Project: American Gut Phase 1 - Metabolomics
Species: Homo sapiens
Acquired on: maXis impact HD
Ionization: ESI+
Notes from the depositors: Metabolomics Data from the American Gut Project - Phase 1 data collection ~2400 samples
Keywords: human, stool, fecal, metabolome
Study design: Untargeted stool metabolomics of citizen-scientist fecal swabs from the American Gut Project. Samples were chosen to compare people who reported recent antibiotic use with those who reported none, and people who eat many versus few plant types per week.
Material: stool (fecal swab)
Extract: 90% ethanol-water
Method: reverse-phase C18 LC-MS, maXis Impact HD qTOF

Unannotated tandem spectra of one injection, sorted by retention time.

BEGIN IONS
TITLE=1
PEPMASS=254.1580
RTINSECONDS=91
125.0709 4
167.1170 8
194.1287 5
195.1126 48
196.1169 5
237.1358 2
254.1607 100
END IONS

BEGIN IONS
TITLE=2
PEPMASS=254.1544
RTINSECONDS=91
125.0712 9
154.0738 2
167.1187 17
168.1211 2
194.1281 7
195.1127 100
196.1160 15
237.1352 6
END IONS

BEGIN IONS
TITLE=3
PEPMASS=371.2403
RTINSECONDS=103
110.0700 4
118.0857 100
172.0721 5
195.1103 34
196.1221 8
217.1930 4
254.1617 86
255.1632 12
256.1646 4
282.0139 6
293.0512 4
303.1877 6
312.9916 4
314.8285 5
329.8416 4
336.0597 6
341.2293 4
352.8796 5
369.3579 9
371.2443 18
END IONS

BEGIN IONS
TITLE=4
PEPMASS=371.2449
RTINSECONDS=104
108.9590 5
118.0853 43
133.0875 4
167.1167 5
179.0157 4
179.0974 6
191.0935 5
194.1289 4
195.0314 5
195.1147 18
196.1114 6
199.0189 4
208.8754 5
233.2320 6
242.1645 5
254.1162 5
254.1594 100
255.1678 9
256.1672 5
288.9125 4
314.8635 4
328.9944 6
335.0034 4
359.2131 4
359.2469 4
368.9264 4
END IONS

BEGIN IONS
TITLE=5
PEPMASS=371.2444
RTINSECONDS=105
118.0847 51
135.1150 3
159.9659 3
163.1465 6
165.0438 5
167.1139 3
172.0709 4
194.1260 7
195.1109 21
196.1024 4
196.1196 3
212.1377 7
226.1015 4
237.0771 4
237.1282 3
251.7407 4
252.9399 4
254.1168 4
254.1611 100
255.0857 2
255.1631 26
256.1644 8
257.2454 5
267.0689 3
288.8766 3
293.0581 3
301.9477 4
310.0576 4
327.1193 3
342.2396 3
343.2105 3
346.0188 3
349.9601 5
359.2281 4
359.2476 4
371.2402 27
END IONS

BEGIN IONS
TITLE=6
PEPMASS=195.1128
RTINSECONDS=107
89.0582 3
107.0480 3
133.0885 8
135.0417 9
138.9913 6
167.1176 6
169.1294 5
195.1143 100
END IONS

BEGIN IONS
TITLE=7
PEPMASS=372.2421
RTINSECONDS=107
89.0580 4
118.0863 63
119.0908 3
167.1247 6
194.1276 4
195.0559 3
195.1118 34
196.1201 4
212.9200 3
224.1003 3
229.1339 8
231.0136 4
254.1145 4
254.1610 100
255.1566 17
256.1731 5
299.0554 3
307.0667 3
309.1519 3
317.9974 5
326.9811 3
332.0066 3
347.1605 2
348.0174 2
350.0019 3
356.8580 4
370.2869 4
END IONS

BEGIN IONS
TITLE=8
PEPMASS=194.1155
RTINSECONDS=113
88.9538 7
135.0380 6
146.9771 5
151.1985 14
194.1194 100
END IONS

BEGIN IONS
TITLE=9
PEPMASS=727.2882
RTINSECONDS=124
149.0195 5
151.0420 13
186.0796 8
189.1226 7
197.0412 5
201.1230 5
204.0849 11
220.0098 6
232.0721 10
253.1260 6
274.0897 100
275.0893 15
281.0913 7
291.1690 6
292.1024 82
293.1056 17
294.1184 6
300.1230 14
327.1299 6
330.0251 6
349.1592 6
374.0988 7
399.1996 8
417.0972 7
417.2019 13
496.7165 6
506.2421 22
507.2625 9
582.2548 6
584.1965 6
622.0274 11
657.2217 7
658.2495 6
709.3693 8
710.3098 5
725.1082 6
END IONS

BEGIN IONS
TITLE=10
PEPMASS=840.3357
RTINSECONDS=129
121.0275 8
151.0363 9
167.0423 8
178.0503 15
182.0475 7
186.0750 13
197.0474 19
204.0855 14
215.0542 13
217.1202 9
222.1200 13
238.0705 8
250.0946 7
256.0831 18
269.1334 7
274.0910 100
275.0392 7
292.1072 35
293.1031 32
301.1132 8
314.0834 7
337.1331 10
349.1570 10
454.1657 17
468.2103 9
470.2086 8
480.2307 11
481.2025 13
509.4430 9
512.9840 8
549.2510 8
549.7470 8
613.7763 12
696.4839 8
732.3345 22
823.2852 9
END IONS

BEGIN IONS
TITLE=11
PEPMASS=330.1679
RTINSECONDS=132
116.0708 100
117.0743 6
122.0701 5
154.9452 4
158.0878 5
169.0339 5
169.0980 7
186.1238 17
187.1067 27
188.1101 10
190.1036 5
192.9839 6
195.0712 5
199.0471 5
201.9669 5
208.0750 7
214.1181 19
215.1044 20
225.0734 5
237.0937 6
246.0027 6
286.1365 5
297.1322 5
306.0846 4
312.1546 6
313.1400 6
END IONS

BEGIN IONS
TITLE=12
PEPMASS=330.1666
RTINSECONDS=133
114.0504 4
116.0696 100
117.0716 15
141.1065 10
163.0851 4
170.0763 3
178.0994 5
183.0323 3
186.1235 39
187.1048 32
187.1271 9
188.1104 5
199.0766 4
207.0153 4
214.1169 13
215.0971 9
219.8696 4
227.1396 4
239.2475 5
243.1260 5
253.1653 5
257.0715 5
270.1060 3
290.0074 5
294.1351 4
303.0945 4
325.1761 4
330.1673 10
END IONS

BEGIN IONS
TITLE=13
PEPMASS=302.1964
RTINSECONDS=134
84.0788 7
98.0955 9
102.0879 20
106.0051 6
107.0498 6
116.0661 5
123.1193 13
124.0779 7
127.0508 7
131.1612 5
138.0422 7
140.0136 18
141.0176 5
142.0280 14
170.0201 5
171.9866 25
179.8698 9
180.1197 5
185.0410 6
194.0258 6
199.1030 6
212.0342 7
214.0029 11
225.0948 5
241.1444 6
254.1515 10
260.0924 6
280.0174 7
283.0470 8
284.1377 7
289.8969 6
302.1992 100
END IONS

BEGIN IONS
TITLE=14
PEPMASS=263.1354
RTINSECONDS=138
130.0480 2
186.7867 3
237.9095 2
255.9391 2
261.0686 3
261.1291 100
END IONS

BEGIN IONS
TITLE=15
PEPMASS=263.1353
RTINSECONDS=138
113.0566 2
132.1005 3
154.1256 2
163.1241 2
167.0478 2
256.1314 2
261.1303 100
263.1361 36
END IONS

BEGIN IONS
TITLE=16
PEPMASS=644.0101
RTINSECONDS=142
138.1039 11
145.0506 7
168.0651 6
170.0571 5
171.0115 7
173.0866 6
206.1093 8
217.0910 8
224.1098 5
257.0233 6
335.1688 6
353.9543 8
363.1157 7
373.1340 10
379.1609 6
442.4928 6
455.0807 7
456.5012 7
463.1463 9
468.9715 6
469.0969 10
471.1068 8
482.3103 6
502.0200 6
520.0403 9
541.5529 10
569.2883 6
600.2487 6
600.7937 8
602.0257 16
606.8199 7
621.9910 6
641.0002 18
642.2774 6
642.3147 8
644.0145 100
END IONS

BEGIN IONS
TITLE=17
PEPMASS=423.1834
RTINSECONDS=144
84.0442 7
97.9620 6
131.0024 10
135.8863 7
142.0546 10
165.0230 7
186.9658 6
210.0957 6
211.1054 13
224.0303 7
243.1560 10
246.1160 10
278.1217 6
280.1299 10
308.1531 11
308.7153 7
309.1159 5
326.0403 6
326.1401 6
328.1168 10
341.1557 6
346.0293 6
348.0081 9
351.1751 7
354.0593 13
355.6738 13
360.1269 8
360.9999 7
362.1636 6
378.1746 10
381.7958 9
382.0716 8
405.1191 7
405.1815 5
406.1677 11
423.1863 100
END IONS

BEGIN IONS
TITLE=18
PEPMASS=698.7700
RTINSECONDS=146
136.0770 6
144.0667 11
150.0577 6
151.0406 11
152.0401 6
167.0269 7
188.0967 6
196.0596 6
203.1038 9
204.0865 6
232.0760 7
244.1147 8
274.0951 100
275.0962 17
280.1180 6
292.1041 20
302.1379 6
308.0805 6
316.1371 6
324.1673 9
336.0256 7
362.6732 7
390.9831 21
423.1805 8
440.1403 8
443.2500 7
447.2550 7
449.2088 14
450.1948 11
452.9142 8
478.2474 13
511.1178 9
517.2107 6
572.5433 7
652.2872 7
662.0898 6
END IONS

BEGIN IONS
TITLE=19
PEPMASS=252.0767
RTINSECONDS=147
89.0547 7
91.0510 7
102.0535 8
107.0484 9
109.0743 8
136.0419 5
136.0809 9
139.0058 7
142.0163 6
143.0175 4
146.0319 7
159.0596 6
170.0324 8
172.0772 8
174.0226 7
176.1148 6
177.0204 7
181.0604 6
182.9967 10
187.0440 7
190.0352 6
207.1149 6
208.0362 6
208.1018 6
209.0665 6
216.0623 6
216.1030 16
233.0375 10
234.0660 8
238.0215 7
244.0947 6
252.0772 100
END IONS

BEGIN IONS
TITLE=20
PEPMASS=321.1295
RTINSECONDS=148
261.1305 9
319.1357 100
321.1312 28
END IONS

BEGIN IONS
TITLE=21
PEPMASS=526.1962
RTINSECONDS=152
100.0826 8
120.0605 5
120.0821 18
121.0791 6
143.0760 6
146.0277 15
156.9866 5
157.0711 6
163.0602 9
165.0866 7
176.1055 6
187.0568 10
204.0767 8
211.0909 7
240.0947 10
260.0662 7
281.0850 7
293.1020 7
296.0033 6
309.1211 10
312.2843 6
321.1099 7
324.1255 6
336.1627 7
361.1150 8
365.1139 8
374.1257 8
379.1349 6
380.1238 9
459.2896 7
480.1909 6
498.2008 8
507.7329 6
509.1925 8
523.2946 7
526.1951 100
END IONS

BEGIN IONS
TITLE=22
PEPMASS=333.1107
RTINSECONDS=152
84.0819 10
93.0692 7
138.0891 8
149.0596 5
156.0525 10
169.0955 5
175.0850 7
178.0654 9
181.0474 8
187.1455 14
199.1063 12
221.0599 7
224.0574 10
227.0950 8
227.2004 13
229.0449 7
229.9676 6
233.0779 6
237.0611 6
240.1023 5
248.9994 7
255.1222 7
273.1260 5
275.1174 22
283.0306 7
287.2127 8
309.0662 7
314.1371 12
317.1230 5
321.0887 7
331.1860 6
333.1135 100
END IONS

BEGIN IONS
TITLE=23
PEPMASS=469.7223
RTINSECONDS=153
102.0571 7
107.0888 5
112.0401 6
156.0739 7
158.1098 5
161.0685 5
180.0871 6
182.0491 5
197.0262 5
246.0403 5
256.0893 6
277.0623 5
278.1500 5
283.1075 5
284.1897 4
284.9915 6
287.0896 5
305.2219 8
310.1750 5
313.1968 5
317.1435 4
319.1179 6
338.1576 10
341.6805 5
347.1526 5
388.2473 12
393.2131 15
394.2091 8
412.2037 5
414.1721 7
441.4966 5
449.2252 6
456.1850 6
467.2189 5
467.2776 7
469.7222 100
END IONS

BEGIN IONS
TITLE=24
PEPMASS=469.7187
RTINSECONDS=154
89.0573 9
112.0300 7
145.0998 8
155.0809 14
156.0798 10
176.0369 9
185.1172 10
190.0880 7
199.1223 7
229.0910 9
241.1209 11
245.9681 8
258.1554 7
260.1017 8
267.1013 8
271.1334 8
284.1253 10
294.1962 9
328.0170 7
336.0698 8
343.1343 11
377.1608 9
383.0837 7
388.2227 10
390.0526 10
390.1734 7
392.1269 7
393.2102 26
413.1794 11
424.2359 7
439.1735 12
451.1529 12
457.2082 9
460.7290 10
467.6754 8
469.7168 100
END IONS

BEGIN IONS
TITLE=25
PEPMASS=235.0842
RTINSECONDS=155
116.0673 9
124.0095 5
130.0158 5
136.0390 7
139.0166 5
140.0192 5
143.0133 5
155.0217 4
161.0674 6
185.0771 5
191.0330 5
192.8020 6
194.0886 11
194.1142 24
196.0811 12
198.0893 5
202.0863 7
204.0359 4
211.1196 4
217.0828 4
219.0624 11
221.0933 23
223.0713 5
223.1454 6
227.0686 5
235.0837 100
END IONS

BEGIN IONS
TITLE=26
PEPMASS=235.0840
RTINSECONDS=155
86.0944 3
97.0646 4
116.0717 4
126.0885 3
140.0407 3
153.0673 3
157.0278 3
164.0223 3
172.0270 4
173.0759 4
174.0727 3
181.0734 3
188.0210 3
194.0872 4
194.1159 10
195.1212 4
196.0870 5
202.0829 7
208.0483 6
217.0877 4
221.0246 3
227.0693 3
235.0832 100
END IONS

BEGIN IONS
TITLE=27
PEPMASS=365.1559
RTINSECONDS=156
116.0703 2
118.0504 3
137.1289 2
171.1372 3
235.0862 3
305.1571 20
321.1261 3
342.0389 3
363.1631 100
365.1575 93
END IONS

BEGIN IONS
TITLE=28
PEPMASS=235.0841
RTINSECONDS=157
86.0993 5
98.0663 8
111.0799 5
124.0056 5
143.1195 9
153.8834 4
155.0121 4
170.0482 4
172.0262 15
177.9634 4
178.0738 6
181.0784 15
194.1182 17
199.0891 4
203.0320 7
204.0066 4
206.0959 7
208.0497 4
213.9191 9
217.0793 4
217.1127 4
219.9755 6
223.0887 5
230.0974 5
235.0852 100
END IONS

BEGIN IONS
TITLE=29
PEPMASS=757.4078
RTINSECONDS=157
86.0965 9
116.0687 14
168.0318 3
197.1254 3
200.0580 3
203.0674 12
204.0713 4
229.1569 17
230.1573 3
253.1537 3
260.2014 3
269.1678 4
270.1429 4
271.0999 4
271.1317 5
288.1589 12
298.1408 36
299.1401 3
316.1488 27
317.1510 8
332.0434 3
390.0892 3
414.2102 3
421.1379 3
429.7364 4
431.2138 100
432.2158 32
433.2194 10
469.1623 3
528.2075 5
581.6616 4
627.2351 3
647.6492 3
654.2834 5
656.8588 4
738.2007 3
END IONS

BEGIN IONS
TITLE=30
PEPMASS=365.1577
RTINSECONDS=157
305.1569 8
363.1617 100
365.1576 18
END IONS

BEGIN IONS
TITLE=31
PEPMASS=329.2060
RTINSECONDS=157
87.0431 3
89.0590 89
90.0629 6
91.0751 3
133.0847 79
134.0891 8
177.1119 45
178.1173 3
221.1388 3
239.1490 8
240.1541 3
241.1536 2
265.1635 3
283.1734 8
327.2009 100
329.2073 6
END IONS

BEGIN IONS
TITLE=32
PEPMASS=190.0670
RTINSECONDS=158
103.0353 5
126.0446 25
137.0104 8
145.1034 8
152.0601 8
154.0652 8
160.0312 9
161.0446 5
161.0650 32
162.0610 8
163.0257 5
163.1200 6
168.0526 13
177.0386 5
190.0686 100
END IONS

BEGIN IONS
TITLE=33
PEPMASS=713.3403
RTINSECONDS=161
121.0281 6
125.0494 4
126.0561 11
138.0508 5
166.1131 4
167.0347 15
172.0603 6
183.1477 11
186.0716 11
187.0921 5
204.0873 34
211.1445 5
214.0714 8
230.1102 7
256.0523 5
256.0754 10
274.0910 100
275.0903 13
292.1035 47
308.2038 4
342.1257 5
412.2572 4
427.0578 4
459.1441 6
486.7717 9
487.2663 7
487.7633 5
488.2834 5
495.1847 12
522.3349 5
623.8200 6
650.3824 8
656.3596 25
657.2388 10
657.3743 5
658.2321 5
END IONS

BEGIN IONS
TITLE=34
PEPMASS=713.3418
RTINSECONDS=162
121.0298 11
126.0513 16
168.0602 10
172.0603 7
179.0331 11
183.1504 9
186.0790 9
197.0410 17
204.0881 43
205.0973 7
211.1439 13
214.0718 11
215.0593 12
215.1382 7
226.0678 8
232.0849 7
240.0935 9
274.0904 100
275.0975 40
292.1017 38
308.2000 20
312.1888 7
366.1379 9
421.2819 12
487.2584 9
495.1774 16
496.1820 11
504.3055 7
522.3297 8
555.3202 10
559.3079 11
602.6145 7
656.3612 29
657.3649 11
658.2441 7
692.7797 8
END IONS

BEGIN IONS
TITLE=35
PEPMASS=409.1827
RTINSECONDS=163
84.0775 3
108.0786 1
116.0707 1
120.0152 1
138.0574 1
159.0444 1
161.0089 1
176.0293 1
196.0696 1
206.9704 1
210.1138 1
230.1372 2
240.1203 1
251.0656 1
288.0284 1
297.0508 1
324.1305 1
331.9485 1
337.2044 1
339.2314 1
349.1786 1
358.0588 1
365.1674 1
372.2170 1
376.6709 1
380.8472 1
395.1809 1
402.7743 1
405.8219 1
407.0199 1
407.1882 20
407.2346 2
409.1838 100
END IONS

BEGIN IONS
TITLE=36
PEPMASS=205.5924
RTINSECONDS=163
124.9883 8
126.0421 20
130.0423 5
139.0519 30
144.9949 4
145.0174 31
147.0798 4
148.0576 27
161.0645 51
163.0281 21
171.0388 4
172.0645 5
172.8155 5
181.0395 19
183.0788 100
184.0760 5
185.8287 3
189.0424 31
196.0843 4
END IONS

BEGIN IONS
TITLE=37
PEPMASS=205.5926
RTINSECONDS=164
89.0616 9
106.0481 5
119.0020 8
120.9647 7
131.0340 9
139.0517 27
145.0140 26
148.0593 31
152.0601 11
161.0656 100
163.0296 19
164.9645 5
183.0783 96
189.0438 44
193.0343 8
END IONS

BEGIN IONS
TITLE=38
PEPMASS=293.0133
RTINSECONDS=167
107.0662 3
110.0675 5
123.1176 5
125.1085 4
132.1038 3
136.0296 5
159.1136 4
198.0288 5
199.9467 4
202.1107 3
224.0234 5
228.1223 4
229.1188 3
242.0285 3
257.9312 5
261.1006 7
271.0384 4
293.0133 100
END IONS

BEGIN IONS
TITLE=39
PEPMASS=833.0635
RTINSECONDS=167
271.0314 3
293.0135 100
294.0146 15
295.0091 7
311.0251 5
563.0443 15
564.0402 4
565.0319 2
END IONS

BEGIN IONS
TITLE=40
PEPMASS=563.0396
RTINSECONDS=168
79.0251 3
156.0136 2
168.1153 2
173.1700 2
272.0305 3
282.1023 2
293.0148 100
293.1505 2
294.0182 14
295.0136 13
311.0253 7
363.0195 3
END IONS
